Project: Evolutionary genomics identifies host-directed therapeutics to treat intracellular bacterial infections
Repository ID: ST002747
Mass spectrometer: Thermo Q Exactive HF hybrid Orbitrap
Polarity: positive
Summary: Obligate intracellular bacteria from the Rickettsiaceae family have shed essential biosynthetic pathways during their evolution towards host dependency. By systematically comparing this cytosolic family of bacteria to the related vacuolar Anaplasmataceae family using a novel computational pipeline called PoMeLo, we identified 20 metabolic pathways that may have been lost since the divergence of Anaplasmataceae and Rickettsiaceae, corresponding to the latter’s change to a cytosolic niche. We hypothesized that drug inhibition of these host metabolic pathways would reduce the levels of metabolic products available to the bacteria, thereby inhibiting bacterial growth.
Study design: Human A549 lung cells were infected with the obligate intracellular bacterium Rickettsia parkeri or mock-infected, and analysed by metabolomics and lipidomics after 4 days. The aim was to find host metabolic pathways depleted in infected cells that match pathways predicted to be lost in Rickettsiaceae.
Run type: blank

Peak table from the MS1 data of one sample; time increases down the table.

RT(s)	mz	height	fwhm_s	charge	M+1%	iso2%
319	88.112	1.1e6	6	-	-	-
319	131.118	3.1e5	5	-	-	-
319	196.180	2.3e5	18	-	-	-
319	97.076	1.5e5	41	-	-	-
319	174.160	9.5e4	7	-	-	-
319	196.121	8.1e4	6	-	-	-
319	214.147	2.2e5	17	-	-	-
319	480.272	1.6e5	3	-	-	-
319	551.381	1.3e5	5	-	-	-
320	98.512	7.2e5	15	-	-	-
320	96.044	1.2e5	37	-	-	-
320	330.170	9.2e4	27	-	-	-
320	391.284	8.2e4	21	-	-	-
321	578.387	1.7e5	5	-	-	-
321	262.086	1.7e5	5	-	-	-
322	89.507	1.5e5	12	-	-	-
322	214.115	1.1e5	2	-	-	-
322	105.045	9.7e4	8	-	-	-
322	77.039	4.5e5	121	-	-	-
322	131.930	2.2e5	72	-	-	-
322	214.067	1.8e5	5	-	-	-
322	196.183	9.6e4	6	-	-	-
322	577.384	6.3e5	5	-	-	-
322	110.522	1.5e5	3	-	-	-
322	345.848	8.7e4	7	-	-	-
323	184.933	8.0e4	22	-	-	-
323	143.081	9.5e4	7	-	-	-
323	246.862	7.7e4	7	-	-	-
324	113.964	8.4e5	5	-	-	-
324	73.065	1.3e5	22	-	-	-
324	482.324	1.1e5	5	-	-	-
324	214.144	1.7e5	5	-	-	-
324	182.994	9.0e4	12	-	-	-
325	110.020	1.0e6	19	-	-	-
325	173.092	9.2e4	3	-	-	-
325	115.075	1.6e5	35	-	-	-
325	122.096	2.2e5	46	-	-	-
325	133.105	9.3e4	36	-	-	-
325	258.170	8.1e4	4	-	-	-
326	117.091	9.6e4	22	-	-	-
326	196.187	7.8e4	14	-	-	-
327	214.101	5.7e5	18	-	-	-
327	214.030	2.0e5	6	-	-	-
327	74.098	1.1e5	4	-	-	-
327	95.049	3.6e5	74	-	-	-
327	487.352	5.3e5	5	1	29	-
327	202.180	3.0e5	6	-	-	-
327	196.161	2.6e5	4	-	-	-
327	148.097	2.6e5	5	-	-	-
327	287.233	1.3e5	3	-	-	-
327	194.118	9.4e4	13	-	-	-
328	130.086	2.3e5	7	-	-	-
328	214.973	8.3e4	5	-	-	-
328	213.211	8.0e4	9	-	-	-
328	528.393	8.0e5	3	-	-	-
328	551.381	1.6e5	3	-	-	-
328	629.323	1.6e5	3	1	39	-
328	132.347	1.3e5	3	-	-	-
328	619.294	1.2e5	3	-	-	-
328	132.350	8.0e4	3	-	-	-
329	104.107	3.0e5	10	-	-	-
329	143.185	1.2e5	5	-	-	-
329	66.115	5.7e5	5	-	-	-
329	197.167	1.1e5	12	-	-	-
329	280.294	8.7e4	4	-	-	-
330	169.257	1.2e6	3	1	5	-
330	113.964	7.4e5	6	-	-	-
330	196.180	2.3e5	34	-	-	-
330	223.054	1.0e5	23	-	-	-
330	61.040	1.1e6	3	-	-	-
330	68.129	7.3e5	4	-	-	-
330	86.129	1.5e5	5	-	-	-
330	132.077	1.5e5	29	-	-	-
330	214.144	1.5e5	3	-	-	-
330	103.956	1.2e5	29	-	-	-
330	196.183	1.0e5	2	-	-	-
330	196.118	9.1e4	12	-	-	-
330	143.118	8.4e4	28	-	-	-
330	84.126	3.6e5	5	-	-	-
330	210.100	1.8e5	5	-	-	-
330	197.167	1.1e5	2	-	-	-
330	110.522	1.1e5	12	-	-	-
330	182.975	9.6e4	7	-	-	-
330	328.011	8.1e4	10	-	-	-
330	196.218	7.8e4	5	-	-	-
330	395.795	7.6e4	16	-	-	-
331	196.161	2.0e5	5	-	-	-
331	577.384	6.3e5	2	1	29	-
331	195.993	9.0e4	20	-	-	-
331	619.444	8.2e4	2	-	-	-
332	127.073	1.0e6	5	-	-	-
332	155.054	2.2e5	7	-	-	-
332	214.121	8.6e4	4	-	-	-
332	76.076	7.9e5	5	-	-	-
333	125.107	1.7e5	40	-	-	-
333	133.072	1.3e5	5	-	-	-
333	482.324	1.1e5	2	-	-	-
333	196.119	8.3e4	13	-	-	-
334	214.066	1.1e5	7	-	-	-
334	259.147	1.7e5	6	-	-	-
334	197.167	1.1e5	5	-	-	-
335	234.115	7.6e4	41	-	-	-
335	214.109	2.0e5	6	-	-	-
335	125.071	1.5e5	5	-	-	-
335	241.227	1.3e5	5	-	-	-
335	99.055	9.1e4	14	-	-	-
335	61.040	1.1e6	10	-	-	-
336	149.128	5.4e5	5	-	-	-
336	214.067	1.1e5	4	-	-	-
336	214.973	9.3e4	8	-	-	-
336	213.212	8.3e4	7	-	-	-
336	60.064	8.7e5	3	-	-	-
337	88.076	7.8e5	14	-	-	-
337	160.023	1.6e5	17	-	-	-
337	125.071	1.5e5	4	-	-	-
337	160.133	9.1e4	6	-	-	-
337	254.223	2.5e5	46	-	-	-
338	60.064	9.5e5	1	-	-	-
338	93.074	4.7e5	83	-	-	-
338	72.081	4.4e5	25	-	-	-
338	60.058	3.3e5	49	-	-	-
338	196.183	9.8e4	5	-	-	-
339	180.118	1.1e5	3	-	-	-
339	139.963	2.2e5	26	-	-	-
339	176.103	1.1e5	28	-	-	-
340	214.144	1.5e5	3	-	-	-
340	214.112	1.3e5	4	-	-	-
340	60.058	3.3e5	2	-	-	-
340	117.102	1.3e5	6	-	-	-
340	105.045	8.0e4	4	-	-	-
340	114.091	1.1e6	17	-	-	-
341	137.141	1.1e6	2	-	-	-
341	86.096	5.8e5	35	-	-	-
341	101.060	1.5e5	63	-	-	-
341	77.090	2.3e5	3	-	-	-
341	196.161	2.3e5	4	-	-	-
341	183.982	7.5e4	4	-	-	-
341	236.113	7.4e4	14	-	-	-
342	60.064	9.3e5	5	-	-	-
342	534.311	8.5e4	3	-	-	-
342	136.135	4.0e5	3	-	-	-
342	272.142	1.3e5	4	-	-	-
343	88.076	1.2e6	6	1	7	-
343	214.101	7.1e5	32	-	-	-
344	130.097	3.2e5	6	-	-	-
344	77.109	1.9e5	5	-	-	-
344	214.029	1.8e5	13	-	-	-
344	487.352	1.1e6	2	1	20	-
344	136.135	5.6e5	3	-	-	-
345	135.129	3.9e5	5	-	-	-
345	105.045	7.9e4	5	-	-	-
345	185.165	7.9e5	6	1	12	-
345	119.131	2.1e5	5	-	-	-
345	446.259	1.5e5	5	-	-	-
345	197.167	8.6e4	5	-	-	-
345	210.112	7.5e4	7	-	-	-
346	126.060	1.6e5	12	-	-	-
346	214.067	1.0e5	7	-	-	-
346	214.115	8.7e4	5	-	-	-
346	83.060	9.5e5	2	-	-	-
346	144.071	6.2e5	15	-	-	-
346	98.512	3.2e5	13	-	-	-
346	402.233	1.8e5	6	1	28	-
346	196.156	9.5e4	6	-	-	-
347	138.091	1.8e5	61	-	-	-
347	241.705	1.2e5	4	-	-	-
347	196.120	8.7e4	12	-	-	-
347	134.117	6.9e5	5	-	-	-
347	259.147	2.6e5	4	-	-	-
347	214.143	9.5e4	5	-	-	-
348	262.086	9.9e4	6	-	-	-
348	105.045	9.2e4	1	-	-	-
348	83.060	1.0e6	2	-	-	-
348	241.204	3.9e5	3	-	-	-
348	358.207	2.7e5	5	-	-	-
348	60.058	2.1e5	2	-	-	-
349	152.152	1.2e6	5	1	6	-
349	151.146	1.6e5	3	-	-	-
349	173.128	1.6e5	5	-	-	-
349	112.051	2.0e5	38	-	-	-
350	103.061	3.4e5	3	-	-	-
350	214.109	2.3e5	6	-	-	-
351	84.081	1.1e6	4	-	-	-
351	304.248	2.1e5	45	-	-	-
351	291.243	8.4e4	4	-	-	-
352	60.064	9.4e5	2	-	-	-
352	162.112	9.3e4	6	-	-	-
352	83.060	1.1e6	3	-	-	-
352	61.040	9.8e5	5	-	-	-
352	93.074	4.7e5	20	-	-	-
352	314.181	3.7e5	6	1	14	-
352	196.221	8.9e4	23	-	-	-
352	74.060	2.9e5	23	-	-	-
352	142.097	2.0e5	8	-	-	-
352	196.118	9.8e4	20	-	-	-
352	197.167	9.6e4	11	-	-	-
353	129.158	7.7e4	6	-	-	-
353	114.091	9.7e5	15	-	-	-
354	94.065	9.6e4	14	-	-	-
354	84.081	1.0e6	8	-	-	-
355	116.071	6.3e5	30	-	-	-
355	196.155	1.2e5	5	-	-	-
355	240.207	1.3e5	15	-	-	-
355	73.065	1.2e5	15	-	-	-
355	142.123	1.1e5	20	-	-	-
355	60.064	9.1e5	2	-	-	-
356	115.087	3.0e5	5	-	-	-
356	189.160	8.3e4	8	-	-	-
357	214.033	2.4e5	9	-	-	-
357	214.150	1.1e5	5	-	-	-
357	105.045	9.4e4	12	-	-	-
358	114.091	1.1e6	7	-	-	-
358	83.060	9.0e5	5	-	-	-
358	88.076	6.9e5	49	-	-	-
358	196.156	1.1e5	4	-	-	-
358	146.117	5.4e5	4	-	-	-
358	214.145	2.0e5	5	-	-	-
358	214.112	1.4e5	5	-	-	-
359	214.070	2.2e5	7	-	-	-
359	235.119	1.5e5	3	-	-	-
359	214.030	1.6e5	3	-	-	-
360	60.064	9.9e5	5	-	-	-
360	83.060	8.6e5	3	-	-	-
360	106.086	8.6e5	7	-	-	-
360	118.086	7.9e5	62	-	-	-
360	60.058	3.4e5	6	-	-	-
360	254.223	2.3e5	27	-	-	-
360	196.183	9.6e4	8	-	-	-
360	139.050	7.4e4	8	-	-	-
360	72.081	4.0e5	17	-	-	-
360	258.127	1.3e5	33	-	-	-
360	84.081	7.6e5	3	-	-	-
360	214.150	1.7e5	3	-	-	-
360	213.212	8.5e4	3	-	-	-
361	60.064	7.6e5	2	-	-	-
361	234.115	9.4e4	8	-	-	-
361	172.119	1.5e5	4	-	-	-
362	106.086	9.1e5	9	1	6	-
362	264.101	2.6e5	5	-	-	-
363	60.058	3.0e5	2	-	-	-
363	196.155	1.2e5	10	-	-	-
363	197.167	9.4e4	9	-	-	-
363	84.081	6.4e5	13	-	-	-
363	196.152	7.6e4	8	-	-	-
363	112.112	1.3e6	9	-	-	-
363	118.086	8.4e5	6	-	-	-
364	60.064	9.3e5	5	-	-	-
364	442.220	8.0e4	6	-	-	-
364	60.058	3.0e5	2	-	-	-
365	114.091	9.9e5	5	-	-	-
365	72.081	3.8e5	2	-	-	-
366	60.064	8.1e5	2	-	-	-
366	197.168	1.1e5	4	-	-	-
366	536.165	7.7e4	13	-	-	-
366	60.058	2.7e5	2	-	-	-
366	214.112	9.8e4	3	-	-	-
366	105.045	7.6e4	3	-	-	-
367	61.040	9.1e5	20	-	-	-
367	196.187	9.3e4	11	-	-	-
367	337.142	1.2e5	27	-	-	-
367	150.077	8.2e4	36	-	-	-
369	90.091	1.0e6	2	1	6	-
370	114.091	1.0e6	5	-	-	-
370	60.058	2.8e5	3	-	-	-
370	122.081	2.0e5	26	-	-	-
370	134.118	1.9e5	5	-	-	-
370	149.136	4.5e5	5	-	-	-
370	136.062	8.6e5	14	-	-	-
370	126.066	2.8e5	4	-	-	-
370	196.161	2.7e5	54	-	-	-
371	214.149	1.6e5	5	-	-	-
371	196.156	9.6e4	4	-	-	-
371	233.122	7.6e4	7	-	-	-
372	194.075	1.1e5	5	-	-	-
372	141.087	3.7e5	4	-	-	-
372	139.084	1.9e5	4	-	-	-
372	214.034	1.7e5	6	-	-	-
372	117.102	8.2e4	17	-	-	-
373	214.146	2.4e5	10	-	-	-
373	214.070	1.9e5	9	-	-	-
373	97.084	1.2e5	3	-	-	-
373	214.115	1.0e5	5	-	-	-
373	95.049	3.6e5	50	-	-	-
374	120.102	3.3e5	4	-	-	-
374	196.159	2.6e5	103	-	-	-
374	243.183	7.5e4	3	-	-	-
374	93.074	4.9e5	18	-	-	-
374	116.082	3.6e5	4	-	-	-
374	217.155	1.4e5	3	-	-	-
375	196.220	8.8e4	13	-	-	-
375	61.053	6.4e5	2	-	-	-
375	214.109	2.3e5	10	-	-	-
375	179.118	1.3e5	7	-	-	-
376	196.156	1.3e5	11	-	-	-
376	61.059	9.2e5	4	-	-	-
376	255.218	1.7e5	4	-	-	-
376	214.112	1.4e5	8	-	-	-
376	199.917	9.8e4	26	-	-	-
377	273.138	7.5e4	3	-	-	-
377	214.070	2.4e5	7	-	-	-
377	196.183	9.1e4	15	-	-	-
378	91.054	1.7e5	25	-	-	-
378	412.209	9.9e5	5	1	19	-
378	270.155	3.7e5	7	-	-	-
378	275.110	1.3e5	4	-	-	-
378	197.168	1.3e5	11	-	-	-
379	253.128	2.1e5	4	-	-	-
379	83.060	5.9e5	5	-	-	-
379	234.956	1.5e5	23	-	-	-
379	214.149	1.3e5	2	-	-	-
379	186.185	7.7e4	10	-	-	-
380	118.086	1.1e6	4	-	-	-
380	60.058	2.0e5	8	-	-	-
380	214.034	1.7e5	5	-	-	-
380	136.097	9.9e4	5	-	-	-
380	214.099	7.3e5	3	-	-	-
380	214.101	7.2e5	46	-	-	-
380	95.049	4.4e5	59	-	-	-
380	214.105	3.7e5	8	-	-	-
380	142.004	1.5e5	40	-	-	-
380	142.996	1.2e5	15	-	-	-
380	105.045	9.5e4	2	-	-	-
381	214.066	1.0e5	4	-	-	-
381	233.122	7.5e4	3	-	-	-
381	176.147	3.0e5	5	-	-	-
381	197.168	1.0e5	4	-	-	-
382	118.086	1.1e6	3	-	-	-
382	124.059	1.6e5	91	-	-	-
382	196.118	7.8e4	10	-	-	-
383	214.115	1.1e5	4	-	-	-
384	80.049	2.2e5	15	-	-	-
384	214.150	1.2e5	3	-	-	-
384	135.102	6.0e5	61	-	-	-
384	196.187	8.1e4	14	-	-	-
385	106.086	1.2e6	7	-	-	-
385	231.103	8.3e4	8	-	-	-
385	234.213	1.2e5	3	-	-	-
385	240.207	1.1e5	26	-	-	-
386	86.060	6.4e5	3	-	-	-
386	60.064	3.9e5	2	-	-	-
386	98.984	1.3e5	17	-	-	-
386	225.204	7.8e4	5	-	-	-
387	104.071	2.7e5	6	-	-	-
387	196.120	8.6e4	5	-	-	-
387	147.076	6.3e5	2	-	-	-
388	141.113	1.0e6	20	-	-	-
388	114.091	9.2e5	6	-	-	-
388	152.057	1.7e5	15	-	-	-
388	159.088	1.2e5	2	-	-	-
388	170.100	3.2e5	4	-	-	-
388	60.058	1.6e5	9	-	-	-
388	64.016	6.4e5	17	-	-	-
388	83.060	5.2e5	31	-	-	-
388	131.930	1.2e5	13	-	-	-
389	164.128	7.4e5	4	1	8	-
389	93.074	4.6e5	8	-	-	-
389	172.113	1.2e5	3	-	-	-
389	101.079	1.2e5	18	-	-	-
390	180.102	9.2e4	4	-	-	-
390	214.034	1.5e5	2	-	-	-
390	96.044	1.0e5	10	-	-	-
391	427.220	1.1e5	2	-	-	-
392	197.168	9.8e4	12	-	-	-
393	142.117	8.0e4	21	-	-	-
393	184.058	3.1e5	21	-	-	-
393	196.183	1.1e5	10	-	-	-
393	168.065	8.8e4	4	-	-	-
394	136.062	9.2e5	16	1	7	-
394	114.091	8.7e5	4	-	-	-
394	146.117	5.4e5	5	1	13	-
394	166.107	2.5e5	6	-	-	-
394	90.977	9.7e4	11	-	-	-
394	115.087	2.7e5	4	-	-	-
394	214.030	1.7e5	3	-	-	-
394	196.118	8.3e4	7	-	-	-
395	87.092	1.2e5	5	-	-	-
395	116.071	5.9e5	59	-	-	-
395	61.040	5.9e5	21	-	-	-
395	197.167	1.0e5	4	-	-	-
396	214.149	1.6e5	3	-	-	-
396	233.122	7.9e4	21	-	-	-
397	93.074	4.8e5	12	-	-	-
397	76.076	1.5e5	5	-	-	-
397	82.945	8.4e4	8	-	-	-
398	136.062	7.8e5	2	-	-	-
398	251.889	1.0e5	32	-	-	-
398	214.033	2.1e5	9	-	-	-
398	206.821	1.2e5	5	-	-	-
398	214.973	8.7e4	6	-	-	-
398	213.212	8.3e4	21	-	-	-
398	208.817	7.8e4	11	-	-	-
398	196.180	2.3e5	59	-	-	-
398	189.888	1.2e5	13	-	-	-
399	184.933	2.0e5	11	-	-	-
399	208.170	1.9e5	4	-	-	-
400	142.004	1.4e5	17	-	-	-
401	191.886	1.0e5	11	-	-	-
401	105.045	9.2e4	3	-	-	-
401	214.115	7.8e4	3	-	-	-
401	214.099	5.4e5	12	-	-	-
